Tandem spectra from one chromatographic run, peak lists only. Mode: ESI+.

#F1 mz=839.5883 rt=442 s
839.587 100
836.635 1
835.626 1
177.115 1
133.089 2
89.061 1

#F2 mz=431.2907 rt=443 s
431.287 76
429.327 100
429.282 33
428.781 81
428.280 93
406.764 6
406.264 7
321.129 7
309.284 8
285.069 5
277.101 8
274.186 10
251.086 14
233.074 9
215.026 6
207.059 6
165.094 34
163.032 5
149.065 7
133.087 17
102.071 6
89.059 10

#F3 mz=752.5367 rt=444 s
752.537 38
752.366 1
751.534 100

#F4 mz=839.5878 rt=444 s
839.588 100
836.637 1
707.503 1
501.267 1
177.116 1
133.089 2
89.063 1

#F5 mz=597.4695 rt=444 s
597.472 7
595.405 7
594.418 6
553.435 7
407.065 27
406.263 8
371.238 12
362.236 7
283.176 8
221.143 8
183.215 11
177.115 56
175.097 6
149.058 8
141.166 6
134.090 10
133.088 100
131.072 6
99.119 11
89.062 74
85.102 11
71.088 10

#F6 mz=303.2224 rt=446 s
215.025 3
149.055 2
145.089 22
117.021 3
99.008 4
90.028 3
89.025 100
71.015 18

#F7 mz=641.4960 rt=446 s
339.118 2
338.114 14
337.111 69
327.211 2
326.209 16
325.205 100
269.143 1
183.214 1
177.115 4
133.088 9
89.061 5
85.104 1

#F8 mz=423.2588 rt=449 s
311.131 1
255.067 1
237.057 4
199.004 16
182.997 1
181.997 4
180.993 100
171.009 1
163.985 1
162.982 34
154.001 2
152.998 46
134.987 11
106.991 1

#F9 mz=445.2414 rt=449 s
445.242 33
443.343 100
390.180 3
389.178 15
371.167 2
345.186 1
343.171 3
334.117 1
333.114 7
316.107 2
315.103 11
287.107 2
277.051 1
259.039 8
179.071 10
177.032 2

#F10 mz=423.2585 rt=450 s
311.131 1
255.068 1
237.057 4
199.003 16
182.997 1
181.996 4
180.993 100
171.009 2
163.986 1
162.982 36
154.001 2
152.998 49
134.987 12
106.991 1
89.061 1

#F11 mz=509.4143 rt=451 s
507.208 8
465.388 8
441.164 19
423.153 7
397.177 9
391.095 7
385.098 9
367.092 16
357.102 7
341.111 7
296.197 27
285.044 8
283.180 10
257.050 8
239.153 8
183.212 9
177.115 36
134.089 7
133.089 83
89.061 100
85.103 25
71.088 15

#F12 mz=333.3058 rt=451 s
240.275 12
230.155 4
215.025 11
197.015 4
179.005 4
151.097 12
150.066 12
149.063 100
105.035 41
91.058 6
89.062 9
85.103 7

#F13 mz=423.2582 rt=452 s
311.131 1
255.069 1
237.055 5
199.003 15
182.997 1
181.996 5
180.993 100
171.008 2
163.986 2
162.982 41
154.000 2
152.998 51
134.987 11
133.088 3
106.991 2
89.061 3

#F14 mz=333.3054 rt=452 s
285.078 4
240.273 7
215.026 11
197.014 6
179.006 3
151.099 4
150.066 10
149.062 100
106.042 4
105.035 32
91.059 3
89.061 12

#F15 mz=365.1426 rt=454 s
365.143 100
363.248 5
362.746 8
362.241 14
277.091 5
274.188 4
251.083 9
233.073 5
215.028 6
207.055 6
163.031 7
161.067 4
105.036 6

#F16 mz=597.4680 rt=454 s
595.264 53
553.442 6
474.222 5
473.224 6
409.063 8
407.059 11
375.150 10
371.239 5
315.295 5
221.143 6
183.214 23
177.116 42
149.058 5
134.090 5
133.089 100
127.149 10
117.095 7
99.120 5
89.061 75
87.048 5
85.104 17
71.089 6

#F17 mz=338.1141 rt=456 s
338.113 100
277.101 23
251.082 43
249.121 18
215.027 40
207.057 19
149.014 18

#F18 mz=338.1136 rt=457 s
338.114 100
277.099 16
251.088 18
197.017 13
183.082 13
163.076 10
131.001 15
105.036 21

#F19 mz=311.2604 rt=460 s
311.263 13
233.004 4
197.014 5
149.062 100
105.036 53
97.068 4
95.052 5

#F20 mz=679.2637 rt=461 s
677.492 35
367.151 3
366.145 22
365.142 100
339.118 1
338.115 8
337.110 49
243.104 2

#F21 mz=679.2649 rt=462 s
677.493 37
367.148 3
366.146 21
365.142 100
339.116 1
338.114 10
337.111 55
243.102 1
184.075 1

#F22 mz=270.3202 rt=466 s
270.320 100
215.024 4
85.104 10
71.089 5

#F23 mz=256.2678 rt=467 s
256.268 100
186.186 2
172.171 2
158.157 2
149.016 2
144.140 3
130.126 2
116.110 5
105.035 2
102.093 8
88.078 13
74.061 2

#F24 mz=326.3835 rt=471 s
326.383 100
215.021 1
197.016 1
187.229 2
186.225 19
184.206 3

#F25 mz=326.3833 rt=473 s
326.383 100
215.024 1
197.019 1
187.229 3
186.224 19
184.212 2

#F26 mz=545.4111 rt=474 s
545.411 100
543.401 1
528.484 1
389.257 1
338.113 4
337.109 27
233.085 4
117.095 2

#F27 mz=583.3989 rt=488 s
583.402 100
580.912 4
558.026 6
337.108 14
267.157 12
117.093 5

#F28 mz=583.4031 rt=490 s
583.405 100
558.025 13
337.109 12
267.160 9

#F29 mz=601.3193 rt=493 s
601.320 100
546.260 5
545.254 15
528.251 4
527.247 16
501.266 5
500.255 3
499.249 11
472.184 3
471.181 8
445.201 2
443.187 4
427.198 1
371.129 1
365.140 2
316.104 5
315.101 37
259.038 13
241.027 1
179.071 12
177.032 3
159.021 1

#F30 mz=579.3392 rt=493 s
449.197 7
393.138 5
375.127 6
337.109 3
337.072 4
319.062 14
293.118 3
291.067 4
281.011 3
264.002 10
262.999 100
244.988 18
237.055 8
235.003 28
219.009 8
216.992 8
207.009 2
199.004 8
181.996 3
180.992 44
162.981 6
152.998 7

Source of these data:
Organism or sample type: Homo sapiens
Mass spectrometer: maXis
Preparation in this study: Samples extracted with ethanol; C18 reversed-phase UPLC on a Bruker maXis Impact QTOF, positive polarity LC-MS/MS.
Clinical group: healthy late preterm infant
Material: feces
Method: C18 RP-UPLC maXis Impact positive mode
Accession: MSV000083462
